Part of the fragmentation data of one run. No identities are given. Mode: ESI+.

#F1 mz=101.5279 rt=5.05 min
<MZ>56.9654 59.0610 61.0078 70.0131 79.0183 88.0235 97.9916</MZ>
<int>100 2 2 18 53 16 1</int>

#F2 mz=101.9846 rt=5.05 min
<MZ>56.9655 61.0080 70.0130 79.0183 88.0235</MZ>
<int>100 1 15 48 22</int>

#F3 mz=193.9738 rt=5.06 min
<MZ>56.9655 58.0658 59.0736 107.0494 135.0440 152.9471 170.9576 176.0697</MZ>
<int>2 25 1 17 100 1 2 1</int>

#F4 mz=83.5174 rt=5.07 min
<MZ>56.0502 63.3263 70.4258 74.2248</MZ>
<int>67 16 100 17</int>

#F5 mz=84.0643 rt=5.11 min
<MZ>56.0502 57.0709 67.0545 69.0579 71.0672</MZ>
<int>100 2 3 4 4</int>

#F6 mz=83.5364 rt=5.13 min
<MZ>56.0503 71.0311 75.0769</MZ>
<int>100 17 16</int>

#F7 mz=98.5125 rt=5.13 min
<MZ>56.9655 57.0454 70.0657</MZ>
<int>100 1 3</int>

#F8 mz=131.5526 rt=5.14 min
<MZ>60.9872 69.0704 78.9975 80.9931 86.0968 97.0079 99.0035 104.0086 120.0236 122.0193</MZ>
<int>2 4 5 5 63 11 52 4 2 100</int>

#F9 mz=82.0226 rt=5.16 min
<MZ>56.9655 67.5102 71.1725 71.1759 76.5155 79.0183</MZ>
<int>100 13 5 5 4 4</int>

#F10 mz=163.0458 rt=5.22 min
<MZ>76.9283 80.9456 84.9601 98.9560 105.0339 116.9662 122.0193 138.0340 139.9821 140.0297 163.0457</MZ>
<int>1 5 5 1 3 9 7 7 22 100 50</int>

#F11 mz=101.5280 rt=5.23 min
<MZ>56.9654 59.0610 61.0078 70.0131 79.0183 88.0235 97.9916</MZ>
<int>100 2 2 17 52 17 1</int>

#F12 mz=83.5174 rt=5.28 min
<MZ>54.7170 56.0502</MZ>
<int>47 100</int>

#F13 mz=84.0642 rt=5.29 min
<MZ>55.8900 56.0502 71.0546</MZ>
<int>2 100 5</int>

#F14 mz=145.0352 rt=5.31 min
<MZ>60.9872 62.9298 78.9975 84.9602 97.0079 99.0036 104.0087 120.0238 121.9663 122.0192 140.0296 145.0350</MZ>
<int>5 3 7 2 12 1 4 2 7 100 2 14</int>

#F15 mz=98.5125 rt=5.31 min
<MZ>56.0501 56.9655 57.0453</MZ>
<int>1 100 2</int>

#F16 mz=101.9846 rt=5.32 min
<MZ>56.9655 70.0130 79.0183 88.0235</MZ>
<int>100 14 52 21</int>

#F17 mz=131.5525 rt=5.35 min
<MZ>60.9871 69.0704 78.9974 80.9930 86.0968 97.0079 99.0035 104.0088 120.0236 122.0193</MZ>
<int>4 4 4 4 72 10 50 4 2 100</int>

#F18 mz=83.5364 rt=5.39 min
<MZ>50.3039 55.3667 56.0502 73.0396 73.3924 74.8501</MZ>
<int>15 15 100 15 14 15</int>

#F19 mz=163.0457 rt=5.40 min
<MZ>56.9654 76.9284 80.9455 84.9602 105.0338 107.0860 116.9663 122.0192 138.0341 139.9821 140.0297 163.0456</MZ>
<int>1 1 6 6 5 1 10 9 10 19 100 58</int>

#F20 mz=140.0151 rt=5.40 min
<MZ>56.9655 57.9354 58.0443 74.0969 112.0758 114.0890 116.9723</MZ>
<int>30 2 1 100 2 4 12</int>

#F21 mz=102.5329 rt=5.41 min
<MZ>56.9655 70.0132 79.0184 88.0234 97.0286</MZ>
<int>100 9 49 23 1</int>

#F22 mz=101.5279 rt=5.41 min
<MZ>56.9655 59.0610 61.0078 70.0131 79.0183 88.0235 97.9916</MZ>
<int>100 3 2 17 51 16 1</int>

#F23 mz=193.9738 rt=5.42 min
<MZ>58.0658 59.0736 107.0493 135.0440 152.9471 170.9575 176.0700</MZ>
<int>26 1 19 100 2 2 2</int>

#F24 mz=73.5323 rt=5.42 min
<MZ>50.9223 56.0502 57.0341 57.0706 60.0392 69.1702 70.8903 70.8939</MZ>
<int>6 100 37 7 6 5 15 12</int>

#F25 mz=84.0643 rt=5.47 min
<MZ>56.0502 57.0705 64.9323 70.9954 70.9985</MZ>
<int>100 3 3 3 3</int>

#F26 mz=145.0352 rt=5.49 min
<MZ>60.9871 62.9297 78.9975 84.9601 97.0079 99.0034 104.0087 120.0238 121.9662 122.0192 140.0296 145.0350</MZ>
<int>5 4 6 2 11 1 4 2 8 100 2 17</int>

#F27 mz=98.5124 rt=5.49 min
<MZ>56.0502 56.9655 57.0453 70.0656</MZ>
<int>1 100 1 4</int>

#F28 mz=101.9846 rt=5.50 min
<MZ>56.9654 70.0130 79.0183 88.0234</MZ>
<int>100 13 48 23</int>

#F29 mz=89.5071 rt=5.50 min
<MZ>61.0293 70.0656 72.0449 72.0813</MZ>
<int>3 4 10 100</int>

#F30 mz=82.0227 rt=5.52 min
<MZ>50.0172 56.9655 79.0182</MZ>
<int>4 100 5</int>

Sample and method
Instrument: Q Exactive Plus
Method: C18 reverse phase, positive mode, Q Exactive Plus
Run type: pooled QC
Study: Universtiy of Oklahoma USA soils 2019
Tags: soil, citizen science
MassIVE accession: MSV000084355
